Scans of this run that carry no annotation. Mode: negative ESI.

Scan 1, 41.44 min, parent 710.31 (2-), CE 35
```text
• 636.135 2
• 642.344 3
• 648.099 2
• 655.170 4
• 657.184 8
• 664.026 10
• 666.110 36
• 667.019 3
• 669.790 3
• 670.570 2
• 673.116 7
• 677.203 2
• 679.122 39
• 679.986 8
• 685.933 8
• 687.943 100
• 688.586 76
• 691.763 4
• 692.461 3
• 694.991 9
• 701.011 7
```

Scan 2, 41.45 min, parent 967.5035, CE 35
```text
• 663.684 26
• 796.097 20
• 860.786 40
• 905.370 59
• 912.399 15
• 927.523 100
• 931.835 52
• 952.946 13
```

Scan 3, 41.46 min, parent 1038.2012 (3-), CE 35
```text
• 941.378 10
• 954.272 9
• 963.419 19
• 971.806 8
• 1002.767 9
• 1008.295 8
• 1011.293 17
• 1012.150 10
• 1014.622 10
• 1016.453 14
• 1017.165 11
• 1018.650 15
• 1021.170 7
• 1022.583 100
• 1023.456 35
• 1024.520 50
• 1025.365 10
• 1026.733 12
• 1067.218 13
• 1170.663 15
• 1171.809 13
• 1232.740 7
```

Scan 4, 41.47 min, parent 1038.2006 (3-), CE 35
```text
• 833.812 8
• 929.340 7
• 949.481 7
• 954.336 23
• 962.394 8
• 963.316 22
• 966.788 6
• 1002.411 8
• 1011.056 15
• 1011.760 21
• 1014.956 18
• 1016.913 22
• 1018.687 20
• 1022.153 26
• 1022.850 100
• 1024.303 64
• 1025.160 8
• 1026.839 22
• 1067.367 9
• 1170.719 24
• 1171.680 9
• 1183.414 7
```

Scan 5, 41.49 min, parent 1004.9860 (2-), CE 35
```text
• 915.522 5
• 952.297 13
• 961.008 10
• 961.617 6
• 965.775 3
• 968.083 3
• 974.305 100
• 981.190 2
• 983.221 85
• 987.350 8
```

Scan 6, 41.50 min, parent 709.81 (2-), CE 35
```text
• 657.036 6
• 664.010 8
• 666.080 22
• 672.911 3
• 673.513 2
• 678.875 17
• 679.554 12
• 686.065 6
• 688.023 100
• 691.733 2
• 692.367 2
• 695.100 3
• 701.107 3
```

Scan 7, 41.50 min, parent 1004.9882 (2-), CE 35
```text
• 903.567 3
• 951.994 15
• 959.084 4
• 961.088 12
• 965.314 7
• 968.138 3
• 974.082 100
• 981.003 3
• 983.027 85
• 983.697 5
• 987.306 5
• 1106.436 3
```

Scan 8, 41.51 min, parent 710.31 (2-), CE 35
```text
• 642.189 2
• 657.181 5
• 664.119 7
• 666.158 26
• 667.118 2
• 673.174 4
• 679.110 21
• 679.921 5
• 686.099 6
• 688.111 100
• 688.970 9
• 692.072 5
• 701.138 5
```

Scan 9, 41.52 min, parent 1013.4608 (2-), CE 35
```text
• 819.572 11
• 820.324 7
• 829.405 41
• 836.319 6
• 842.625 13
• 851.511 37
• 908.538 13
• 920.544 6
• 937.549 7
• 954.433 7
• 959.660 20
• 967.471 9
• 969.599 19
• 972.452 7
• 976.653 16
• 981.581 46
• 982.633 38
• 989.625 21
• 991.479 100
• 992.093 12
• 995.703 17
• 998.528 19
```

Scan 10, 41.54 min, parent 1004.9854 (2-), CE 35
```text
• 893.430 2
• 915.527 5
• 952.327 18
• 959.185 2
• 961.324 16
• 965.014 2
• 965.742 4
• 968.454 4
• 974.284 100
• 975.076 4
• 981.299 2
• 983.297 95
• 987.322 9
```

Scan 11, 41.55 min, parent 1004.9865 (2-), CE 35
```text
• 803.259 2
• 943.567 2
• 952.020 17
• 959.058 3
• 961.056 19
• 965.401 6
• 968.116 5
• 974.085 100
• 980.985 3
• 983.018 97
• 987.202 5
• 990.087 2
```

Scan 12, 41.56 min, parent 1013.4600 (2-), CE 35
```text
• 797.589 6
• 807.661 5
• 829.699 22
• 836.352 5
• 842.833 12
• 851.636 44
• 899.886 6
• 908.810 9
• 920.512 5
• 937.667 4
• 959.806 19
• 967.787 10
• 969.704 12
• 973.557 5
• 976.682 11
• 981.685 28
• 982.878 25
• 989.780 21
• 991.734 100
• 995.784 9
• 998.427 7
• 999.137 12
```

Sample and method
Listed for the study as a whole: food metagenome, blank sample
Mass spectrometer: LTQ-FT (Thermo Fisher Scientific)
Sample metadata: organism: food metagenome; food: Liquid milk
Project: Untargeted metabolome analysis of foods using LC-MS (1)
